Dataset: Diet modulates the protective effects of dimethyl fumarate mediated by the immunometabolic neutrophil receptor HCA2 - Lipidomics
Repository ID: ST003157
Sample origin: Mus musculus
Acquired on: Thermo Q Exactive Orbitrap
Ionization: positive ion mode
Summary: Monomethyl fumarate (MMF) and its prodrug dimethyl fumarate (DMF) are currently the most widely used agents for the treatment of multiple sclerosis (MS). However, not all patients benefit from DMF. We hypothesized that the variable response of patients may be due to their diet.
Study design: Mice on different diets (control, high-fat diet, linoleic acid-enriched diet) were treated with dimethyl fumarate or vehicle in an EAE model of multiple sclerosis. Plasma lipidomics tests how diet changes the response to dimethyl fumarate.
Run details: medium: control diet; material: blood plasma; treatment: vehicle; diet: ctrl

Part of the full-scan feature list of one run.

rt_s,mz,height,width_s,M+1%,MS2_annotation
776,811.667,3.2e8,15,53,C47H92N2O6P+
776,833.650,6.3e7,22,53,C47H91N2O6P [M+Na]+
776,1598.207,2.6e7,15,82,
779,1621.261,1.4e7,15,109,
782,878.586,1.8e7,28,45,
795,814.633,1.0e8,21,50,PC 38:2; C46H88NO8P [M+H]+
795,836.614,2.5e7,19,51,
798,610.540,5.9e7,15,40,
798,785.655,3.3e7,18,51,C45H90N2O6P+
798,838.631,3.0e7,18,51,
798,1198.092,1.7e7,9,75,
798,570.548,1.5e7,15,38,
831,799.671,4.0e7,15,52,SM 41:2;O2; C46H91N2O6P [M+H]+
831,1470.908,1.6e7,13,82,
851,802.633,1.6e7,20,50,C45H89NO8P+
856,832.241,2.4e7,13,78,
856,848.652,1.3e7,22,54,
865,548.503,3.3e8,13,39,
865,475.414,7.2e7,13,34,
865,553.458,5.2e7,10,39,
865,419.351,3.2e7,13,30,C27H47O3+
871,799.668,3.1e7,18,49,C46H92N2O6P+
874,617.511,9.7e7,12,41,
874,577.518,3.5e7,12,39,C37H69O4+
874,612.556,2.1e7,12,42,
877,603.534,4.3e7,15,43,C39H72O5 [M+H-H2O]+
877,1238.049,1.9e7,12,82,
877,806.605,1.8e7,12,53,
880,643.526,1.1e8,13,43,
880,638.571,3.0e7,15,44,DG 36:2; C39H72O5 [M+NH4]+
880,1264.064,2.0e7,9,-,
883,1456.202,1.5e7,9,98,
886,824.650,3.9e7,16,53,
886,780.589,1.3e7,15,49,C45H83NO7P+
889,813.684,1.3e9,16,52,C47H94N2O6P+
889,835.664,2.2e8,21,53,C47H93N2NaO6P+
889,1648.340,6.7e7,13,116,
889,1626.359,4.3e7,13,109,
892,1484.918,2.6e7,12,75,
892,1501.945,1.3e7,12,90,
898,772.274,1.5e7,12,69,
901,790.632,5.6e7,19,47,PC 36:0; C44H88NO8P [M+H]+
901,816.647,2.6e7,22,50,PC 38:1; C46H90NO8P [M+H]+
904,787.670,1.8e8,16,51,
904,809.651,5.8e7,16,50,
907,800.653,2.0e7,17,51,PC O-38:2; C46H90NO7P [M+H]+
907,782.607,1.7e7,13,52,
914,832.664,3.3e7,13,54,
914,792.672,1.4e7,11,52,
927,806.650,1.8e7,12,52,
934,815.697,1.3e7,18,39,
936,647.460,2.3e7,11,47,
960,801.685,1.3e8,15,52,
960,823.666,3.7e7,15,53,
972,820.664,1.5e7,12,52,
992,670.611,3.0e7,11,46,
992,630.618,1.8e7,9,48,Cer 42:2;O2; C42H81NO3 [M+H-H2O]+
1006,815.699,2.3e8,15,53,C47H96N2O6P+
1006,837.680,5.4e7,14,54,
1006,917.719,3.2e7,20,61,
1006,877.726,1.8e7,18,59,
1014,834.678,1.8e7,12,53,
1035,915.705,1.7e7,14,61,
1041,658.611,1.4e7,11,45,
1057,919.735,2.7e7,19,61,
1057,893.720,2.5e7,19,59,
1057,879.744,1.5e7,15,62,C57H98O6 [M+H]+
1057,853.728,1.4e7,15,61,
1079,672.626,2.9e7,12,46,
1079,632.634,1.8e7,12,48,Cer 42:1;O2; C42H83NO3 [M+H-H2O]+
1084,917.720,1.5e7,22,62,
1103,817.610,2.7e7,10,60,
1103,812.655,1.8e7,10,60,
1103,795.629,1.4e7,10,60,
1113,966.754,5.7e7,10,68,
1113,971.709,3.3e7,13,69,
1113,916.738,1.6e7,25,-,
1125,892.738,1.1e8,12,60,
1125,897.693,5.5e7,12,64,
1131,992.768,2.0e8,14,71,
1131,942.753,1.8e8,14,68,
1131,997.722,6.6e7,14,71,
1131,947.707,6.1e7,17,67,
1136,866.722,1.4e7,39,59,TG 52:7; C55H92O6 [M+NH4]+
1150,968.769,4.7e8,11,70,TG 60:12; C63H98O6 [M+NH4]+
1150,973.723,1.2e8,14,68,C63H98O6 [M+Na]+
1153,842.722,6.3e7,17,59,TG 50:5; C53H92O6 [M+NH4]+
1153,847.677,1.8e7,17,61,C53H92O6 [M+Na]+
1156,923.708,7.7e7,19,65,
1156,873.692,5.2e7,11,59,
1158,918.753,3.1e8,19,66,
1161,894.754,1.8e9,14,63,
1161,899.708,2.1e8,17,62,
1161,597.486,6.6e7,14,42,
1161,877.727,4.8e7,14,59,
1161,1776.425,3.8e7,14,125,
1161,1020.799,3.6e7,14,73,C67H102O6 [M+NH4]+
1161,1771.471,2.4e7,11,126,
1164,944.768,9.7e8,14,67,
1164,599.502,4.7e7,14,40,
1164,1826.441,2.3e7,14,136,
1164,1821.487,1.3e7,11,128,
1167,949.723,1.1e8,17,70,
1169,994.784,2.8e8,14,73,C65H104NO6+
1169,868.738,2.1e8,28,59,
1172,999.738,4.0e7,14,66,C65H100O6 [M+Na]+
1178,856.738,4.9e7,14,60,
1178,882.754,3.1e7,30,64,TG 53:6; C56H96O6 [M+NH4]+
1178,906.754,2.7e7,14,61,C58H100NO6+
1178,792.706,2.1e7,14,53,
1180,925.723,1.5e8,14,63,
1180,818.722,1.1e8,14,57,
1180,932.768,2.7e7,14,62,
1180,823.677,2.3e7,14,49,
1180,623.502,1.6e7,22,-,
1180,1829.461,1.5e7,17,-,
1183,849.693,6.7e7,14,60,
1183,1752.426,1.5e7,11,118,
1186,970.784,5.6e8,14,70,
1186,844.738,4.6e8,17,58,TG 50:4; C53H94O6 [M+NH4]+
1186,875.708,1.1e8,14,60,
1186,573.487,6.7e7,22,38,
1186,975.739,5.2e7,14,70,
1186,547.471,2.7e7,14,40,C35H63O4+
1186,1778.435,1.5e7,25,119,
1186,1702.411,1.5e7,11,114,
1189,1728.426,2.1e7,22,113,
1192,599.502,3.5e8,13,41,
1192,1723.472,1.5e7,22,127,
1194,896.770,4.7e9,14,64,TG 54:6; C57H98O6 [M+NH4]+
1194,901.723,2.5e8,16,65,C57H98O6 [M+Na]+
1194,1775.503,1.1e8,11,123,
1194,879.743,1.1e8,14,65,
1194,1780.457,8.2e7,11,121,
1194,1022.816,3.0e7,16,76,
1194,897.699,1.7e7,14,-,
1197,1749.488,4.6e7,19,112,
1197,1754.441,2.8e7,22,123,
1199,920.769,1.9e9,11,65,
1199,870.754,1.5e9,25,62,
1199,946.784,1.5e9,11,68,
1199,925.724,9.9e7,13,68,
1199,951.739,7.8e7,13,70,
1199,996.800,7.8e7,11,76,
1199,597.487,7.2e7,13,39,
1199,853.728,4.6e7,16,65,
1199,1799.504,4.0e7,13,136,
1199,1825.518,3.1e7,13,102,
1199,647.503,2.9e7,11,-,
1199,1804.455,2.9e7,13,129,
1199,1830.471,2.1e7,16,105,
1199,1773.489,1.7e7,22,147,
1205,858.754,2.0e8,14,57,
1208,884.770,1.3e8,17,63,
1208,863.710,2.2e7,14,54,
1208,977.755,1.6e7,17,65,
1208,889.726,1.4e7,11,58,
1210,922.785,2.1e9,13,63,
1210,972.800,1.9e8,19,69,C63H106NO6+
1210,927.739,1.3e8,13,69,
1210,998.815,7.8e7,16,69,
1210,1802.524,4.7e7,11,-,
1210,908.769,3.8e7,14,58,
1210,934.784,3.4e7,19,67,TG 57:8; C60H100O6 [M+NH4]+
1210,1806.469,3.1e7,22,134,
1210,832.738,3.0e7,22,62,C52H98NO6+
1210,1827.530,2.4e7,24,128,
1210,926.797,2.1e7,11,-,
1210,1832.484,1.9e7,24,118,
1210,625.518,1.9e7,21,51,
1213,623.503,3.4e7,13,42,
1213,905.759,2.9e7,11,-,C59H100O6 [M+H]+
1213,794.723,2.4e7,11,49,
1213,825.694,1.7e7,11,56,
1216,846.755,2.2e9,11,59,
1216,820.739,2.8e8,13,55,TG 48:2; C51H94O6 [M+NH4]+
1216,573.488,1.6e8,11,38,
1216,851.710,1.2e8,11,58,C53H96O6 [M+Na]+
1216,549.488,1.0e8,11,42,C35H66O5 [M+H-H2O]+
1216,547.472,5.8e7,11,38,C35H64O5 [M+H-H2O]+
1216,1706.444,5.0e7,11,114,
1216,1675.476,4.6e7,11,122,
1216,1751.506,4.0e7,11,123,
1216,1757.463,3.3e7,8,-,
1216,1725.490,2.4e7,18,123,
1216,829.727,2.2e7,11,54,C53H97O6+
1216,1783.474,1.6e7,13,-,
1218,1701.491,7.6e7,11,113,
1218,1024.832,1.8e7,14,67,
1221,898.786,4.5e9,15,64,
1221,601.519,2.9e8,15,42,C39H70O5 [M+H-H2O]+
1221,1753.522,2.2e8,12,121,
1221,1727.506,1.8e8,12,111,
1221,903.740,1.4e8,26,64,C57H100O6 [M+Na]+
1221,881.759,7.3e7,15,64,
1221,1732.459,4.7e7,18,135,
1221,899.717,1.7e7,12,-,
1221,899.882,1.4e7,15,-,
1224,872.771,5.4e9,15,60,
1224,575.503,3.6e8,18,40,C37H67O4+
1224,599.503,3.2e8,15,43,
1224,877.725,1.5e8,21,63,
1224,855.744,1.2e8,12,61,
1224,1779.535,9.6e7,15,114,
1224,1758.474,5.3e7,18,133,
1226,948.801,7.4e8,18,66,
1226,1803.538,4.1e7,15,133,
1226,1777.521,4.0e7,20,110,
1226,1784.488,3.3e7,21,-,
1226,1809.492,2.0e7,13,-,
1226,649.519,1.9e7,13,53,
1228,928.744,4.5e7,13,-,
1228,953.756,3.3e7,15,73,
1228,910.784,3.3e7,29,52,TG 55:6; C58H100O6 [M+NH4]+
1228,1829.549,1.8e7,29,125,
1228,627.534,1.5e7,18,-,
1231,974.815,1.4e8,26,68,C63H108NO6+
1231,1000.832,3.0e7,15,91,C65H110NO6+
1231,1715.505,1.7e7,13,100,
1231,563.504,1.5e7,13,41,
1234,860.771,4.3e8,11,58,TG 51:3; C54H98O6 [M+NH4]+
1234,886.786,2.9e8,14,62,TG 53:4; C56H100O6 [M+NH4]+
1234,834.755,1.3e8,16,55,
1234,1806.553,5.1e7,15,65,
1234,1785.495,3.3e7,23,68,
1234,1810.503,3.0e7,15,130,
1234,1831.563,2.7e7,18,101,
1234,908.777,2.1e7,14,37,
1234,865.726,2.1e7,11,58,C54H98O6 [M+Na]+
1234,1836.519,2.0e7,11,102,
1234,891.742,1.7e7,11,63,
1234,587.503,1.6e7,11,40,C38H67O4+
1234,561.488,1.5e7,13,42,C36H65O4+
1234,1741.521,1.4e7,16,138,
1234,1767.536,1.4e7,14,130,
1236,924.800,2.0e9,16,64,
1236,950.814,4.6e8,18,66,
1236,929.755,1.1e8,14,69,C59H102O6 [M+Na]+
1236,912.801,7.2e7,11,64,
1236,625.519,4.9e7,14,45,C41H70O5 [M+H-H2O]+
1236,936.800,2.9e7,20,72,TG 57:7; C60H102O6 [M+NH4]+
1236,955.770,2.4e7,16,74,
1236,651.534,1.5e7,14,40,
1236,589.519,1.5e7,16,-,C38H69O4+
1239,829.799,1.1e9,8,55,
1239,570.547,2.0e8,8,38,
1239,549.488,1.4e8,10,36,C35H66O5 [M+H-H2O]+
1239,976.831,1.3e8,13,64,TG 60:8; C63H106O6 [M+NH4]+
1239,853.725,7.3e7,18,61,
1239,828.793,7.1e7,8,-,
1239,523.472,7.0e7,8,31,C33H64O5 [M+H-H2O]+
1239,1756.541,4.6e7,10,-,
1239,1730.526,3.8e7,10,-,
1239,1691.505,2.1e7,8,127,
1239,1684.459,2.0e7,8,-,
1239,569.541,1.7e7,8,-,
1239,1717.516,1.3e7,18,-,
1242,848.771,1.8e9,18,60,TG 50:2; C53H98O6 [M+NH4]+
1242,822.755,1.4e8,10,56,TG 48:1; C51H96O6 [M+NH4]+
1242,1687.556,4.6e7,10,-,
1242,1679.505,4.0e7,13,-,
1242,1782.555,3.8e7,13,-,
1242,1712.573,1.8e7,10,140,
1244,900.801,4.2e9,17,62,
1244,601.519,6.2e8,13,43,C39H70O5 [M+H-H2O]+
1244,1731.538,4.3e8,13,116,
1244,1757.553,2.6e8,13,124,
1244,1705.522,1.5e8,13,124,
1244,874.699,5.3e7,13,69,
1244,874.717,4.8e7,10,64,
1244,874.902,1.6e7,12,60,
1244,874.673,1.6e7,12,61,
1246,874.787,7.6e9,15,61,
1246,575.503,4.9e8,15,41,C37H67O4+
1246,577.519,3.3e8,15,43,
1246,879.741,1.7e8,17,63,C55H100O6 [M+Na]+
1246,1736.487,7.2e7,15,122,
1246,551.503,7.1e7,12,36,C35H67O4+
1246,857.760,6.9e7,15,61,
1246,1710.474,3.3e7,20,114,
1249,1783.567,9.4e7,17,106,
1249,1762.503,5.9e7,17,114,
1249,883.774,4.4e7,17,60,
1252,905.755,1.1e8,20,65,
1252,599.503,3.2e7,10,46,
1252,1809.581,2.8e7,20,115,
1252,627.535,2.7e7,15,50,
1252,1788.522,2.7e7,13,116,
1252,1719.536,2.4e7,15,103,
1254,926.817,1.2e9,16,63,TG 56:5; C59H104O6 [M+NH4]+
1254,836.771,8.1e7,13,63,TG 49:1; C52H98O6 [M+NH4]+
1254,589.519,3.2e7,13,39,
1254,688.602,3.0e7,10,46,CE 20:5; C47H74O2 [M+NH4]+
1254,810.755,2.7e7,10,-,
1254,563.503,2.4e7,10,43,C36H67O4+
1254,938.818,2.3e7,15,57,TG 57:6; C60H104O6 [M+NH4]+
1254,1745.554,2.3e7,10,113,
1254,1771.571,2.0e7,10,112,
1254,909.791,2.0e7,10,-,
1254,1814.533,1.4e7,10,141,
1254,930.828,1.4e7,13,-,
1257,888.802,5.2e8,10,64,
1257,952.832,4.9e8,13,64,C61H110NO6+
1257,862.787,4.1e8,13,59,
1257,914.817,1.5e8,10,64,TG 55:4; C58H104O6 [M+NH4]+
1257,978.848,1.2e8,10,71,
1257,931.771,6.8e7,13,61,C59H104O6 [M+Na]+
1257,893.758,3.9e7,10,-,
1257,957.788,3.2e7,10,69,
1257,591.534,1.7e7,10,-,
1260,714.619,1.0e9,8,55,
1260,369.351,3.6e8,11,30,C27H45+
1260,697.592,2.6e7,8,60,
1260,941.833,1.9e7,13,-,
1260,1004.863,1.3e7,11,62,C65H114NO6+
1262,1573.386,6.3e7,10,124,
1265,876.803,6.9e9,13,61,
1265,850.787,1.1e9,13,58,
1265,577.519,8.6e8,13,40,
1265,603.535,7.2e8,16,44,C39H72O5 [M+H-H2O]+
1265,1735.570,3.7e8,10,126,
1265,1761.585,1.9e8,10,123,
1265,881.756,1.7e8,16,60,
1265,1709.554,1.1e8,10,131,
1265,1740.521,9.6e7,13,111,
1265,1787.599,7.6e7,13,111,
1265,1683.539,2.9e7,13,-,
1265,860.779,1.8e7,13,-,
1265,902.743,1.5e7,13,72,
1265,902.911,1.5e7,10,77,
1267,902.817,3.0e9,16,63,TG 54:3; C57H104O6 [M+NH4]+
1267,928.832,7.3e8,16,65,
1267,824.770,1.4e8,10,56,
1267,551.503,1.2e8,13,37,C35H67O4+
1267,907.771,1.1e8,19,62,
1267,1766.537,5.7e7,13,122,
1267,629.550,4.5e7,10,47,
1267,855.742,3.4e7,16,49,
1267,1714.507,3.1e7,10,127,
1267,1792.553,2.7e7,13,117,
1267,885.790,1.6e7,16,-,C57H105O6+
1270,954.848,1.3e8,16,67,TG 58:5; C61H108O6 [M+NH4]+
1270,664.603,3.7e7,8,40,
1270,933.787,3.0e7,16,45,
1270,934.787,2.1e7,16,-,
1270,728.634,1.6e7,8,53,
1273,1337.188,5.2e7,8,101,
1273,980.863,2.5e7,19,65,
1273,1549.384,1.3e7,16,108,
1275,690.619,2.2e9,11,51,
1275,1363.205,1.7e9,11,103,
1275,369.351,1.7e9,11,30,
1275,890.817,2.2e8,14,65,TG 53:2; C56H104O6 [M+NH4]+
1275,916.832,1.1e8,14,65,TG 55:3; C58H106O6 [M+NH4]+
1275,864.802,8.5e7,11,63,TG 51:1; C54H102O6 [M+NH4]+
1275,673.592,7.5e7,11,57,
1275,2035.786,6.1e7,8,151,
1275,838.786,2.9e7,14,67,
1275,591.535,1.7e7,11,49,
1278,695.573,3.0e8,14,52,
1278,1368.156,6.5e7,11,110,
1278,895.773,2.0e7,14,58,
1278,860.807,2.0e7,11,50,
1281,942.848,5.8e7,11,68,TG 57:4; C60H108O6 [M+NH4]+
1281,716.634,5.6e7,11,59,
1281,1380.230,2.9e7,8,-,
1281,1389.217,2.6e7,14,111,
1281,1582.372,1.6e7,8,-,
1281,721.589,1.3e7,11,54,
1281,1577.418,1.3e7,11,-,
1284,904.833,1.5e9,11,64,TG 54:2; C57H106O6 [M+NH4]+
1284,878.818,1.1e9,11,60,TG 52:1; C55H104O6 [M+NH4]+
1284,930.848,7.3e8,11,65,
1284,956.863,1.8e8,16,66,
1284,605.550,1.4e8,11,44,C39H73O4+
1284,909.787,1.4e8,11,61,
1284,704.634,1.0e8,11,55,
1284,883.772,9.1e7,11,60,
1284,383.367,7.4e7,11,31,C28H47+
1284,579.535,6.8e7,11,49,
1284,935.803,6.3e7,11,63,
1284,631.566,6.2e7,11,46,C41H75O4+
1284,886.823,3.2e7,11,53,
1284,709.589,2.6e7,8,-,
1284,589.555,1.8e7,11,38,C39H73O3+
1284,961.819,1.7e7,16,55,
1284,1552.406,1.3e7,8,-,
1286,852.802,2.0e8,11,63,
1286,982.879,4.4e7,11,66,TG 60:5; C63H112O6 [M+NH4]+
1286,1339.202,4.0e7,11,111,
1286,1327.203,3.1e7,14,-,
1286,1353.217,2.8e7,11,99,
1286,857.757,1.8e7,11,-,
1286,675.608,1.5e7,8,43,
1286,607.565,1.3e7,14,-,
1289,1291.196,1.2e8,8,-,
1289,1937.772,4.3e7,11,153,
1292,1315.205,1.8e9,11,100,C90H156NO4+
1292,666.619,1.6e9,11,50,
1292,369.351,1.6e9,11,30,C27H45+
